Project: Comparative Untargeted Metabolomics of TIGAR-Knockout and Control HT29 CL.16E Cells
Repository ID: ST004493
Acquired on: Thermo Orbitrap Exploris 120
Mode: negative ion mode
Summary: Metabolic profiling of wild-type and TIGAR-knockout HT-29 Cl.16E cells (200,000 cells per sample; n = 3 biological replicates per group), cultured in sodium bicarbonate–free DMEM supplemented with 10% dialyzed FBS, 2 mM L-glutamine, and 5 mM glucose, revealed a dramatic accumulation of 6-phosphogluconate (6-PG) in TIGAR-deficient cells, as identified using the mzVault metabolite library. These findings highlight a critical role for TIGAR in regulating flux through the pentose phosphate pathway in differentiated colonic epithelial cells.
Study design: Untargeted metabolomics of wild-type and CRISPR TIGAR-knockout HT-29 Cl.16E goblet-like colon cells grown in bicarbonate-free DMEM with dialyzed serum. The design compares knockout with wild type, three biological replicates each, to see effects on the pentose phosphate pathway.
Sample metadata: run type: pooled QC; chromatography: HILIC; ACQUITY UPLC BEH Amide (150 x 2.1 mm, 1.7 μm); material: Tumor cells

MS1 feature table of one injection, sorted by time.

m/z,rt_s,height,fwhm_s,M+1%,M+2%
312.157,61,7.5e5,3,-,-
187.061,61,7.1e5,3,-,-
337.206,61,7.1e5,4,-,-
485.348,61,6.6e5,1,-,-
226.036,61,5.9e5,2,-,-
342.155,61,5.7e5,2,-,-
479.278,61,5.5e5,6,-,-
190.072,61,5.5e5,1,-,-
224.093,61,5.3e5,2,-,-
287.035,61,5.3e5,1,-,-
185.045,61,5.0e5,4,-,-
76.970,62,5.3e6,5,-,-
199.061,62,4.0e6,4,11,-
310.141,62,2.8e6,14,18,-
119.017,62,2.7e6,8,-,-
116.929,62,2.7e6,4,-,-
186.114,62,1.9e6,1,-,-
212.012,62,1.8e6,12,15,39
866.538,62,1.7e6,2,59,-
393.277,62,1.7e6,2,25,34
85.029,62,1.6e6,5,-,-
162.956,62,7.9e5,7,-,-
200.912,62,6.9e5,3,-,-
288.033,62,6.8e5,1,-,-
291.160,62,6.1e5,4,-,-
186.933,62,6.1e5,4,-,-
277.145,62,5.6e5,2,-,-
353.200,62,5.3e5,4,-,-
203.082,62,5.3e5,5,-,-
254.249,62,2.9e6,2,15,-
256.236,62,2.6e6,2,-,-
483.273,62,1.4e6,2,32,-
278.249,62,9.8e5,3,-,-
224.068,62,7.7e5,6,-,-
365.246,62,7.3e5,1,-,-
421.226,62,7.3e5,4,-,-
111.937,62,7.0e5,35,-,-
141.938,62,5.2e5,40,-,-
96.977,62,5.0e5,5,-,-
414.213,62,6.6e6,2,24,3
79.957,62,3.8e6,1,-,-
173.118,62,3.2e6,2,8,-
324.291,62,6.6e5,2,-,-
379.062,63,5.5e6,2,24,63
121.980,63,7.6e5,1,-,-
383.056,63,5.6e5,2,-,-
296.260,63,3.8e6,2,19,-
160.911,63,1.4e6,9,-,-
112.961,63,1.2e6,6,-,-
481.257,63,8.4e5,2,-,-
158.912,63,1.2e6,10,-,-
99.009,63,7.3e5,2,-,-
221.022,64,6.7e5,10,-,-
161.036,64,5.5e5,1,-,-
294.244,64,1.7e6,3,22,-
158.912,64,1.6e6,6,-,-
120.975,64,1.6e6,4,-,-
136.948,64,1.1e6,28,-,-
226.181,64,7.7e5,2,-,-
129.019,64,7.6e5,8,-,-
93.035,64,5.3e5,2,-,-
159.969,64,5.1e5,3,-,-
112.961,64,1.3e6,12,-,-
262.941,64,1.1e6,2,-,-
165.041,64,1.0e6,1,-,-
310.239,64,1.0e6,2,24,-
559.521,64,9.1e5,2,37,-
326.032,64,8.5e5,3,18,-
89.966,64,8.3e5,4,-,-
292.228,64,8.2e5,2,24,-
555.273,64,7.7e5,2,48,-
299.259,64,6.9e5,4,-,-
120.973,64,6.3e5,4,-,-
80.965,64,5.9e5,2,-,-
149.061,65,1.5e6,2,13,-
121.972,65,5.8e6,1,-,-
80.974,65,2.1e6,1,-,-
240.960,65,1.5e6,2,-,-
279.124,65,2.5e6,2,17,-
165.041,65,2.3e6,2,-,-
449.173,65,2.2e6,2,23,32
85.029,65,1.7e6,3,-,-
827.401,65,1.6e6,1,53,-
160.911,65,1.4e6,4,-,-
433.203,65,1.1e6,2,32,-
145.051,65,8.4e5,2,-,-
288.077,65,8.2e5,2,36,-
456.202,65,8.1e5,2,37,-
413.197,65,7.9e5,2,26,-
149.010,65,7.7e5,2,-,-
509.288,66,1.7e6,2,27,-
298.275,66,1.8e6,2,21,-
158.127,66,1.5e6,1,-,-
80.974,66,1.3e6,2,-,-
183.061,66,7.2e5,6,-,-
296.260,66,5.3e6,2,20,-
278.249,66,2.6e6,2,21,-
205.048,67,2.4e6,10,11,-
199.061,67,1.5e6,2,-,-
389.121,67,6.9e5,8,35,-
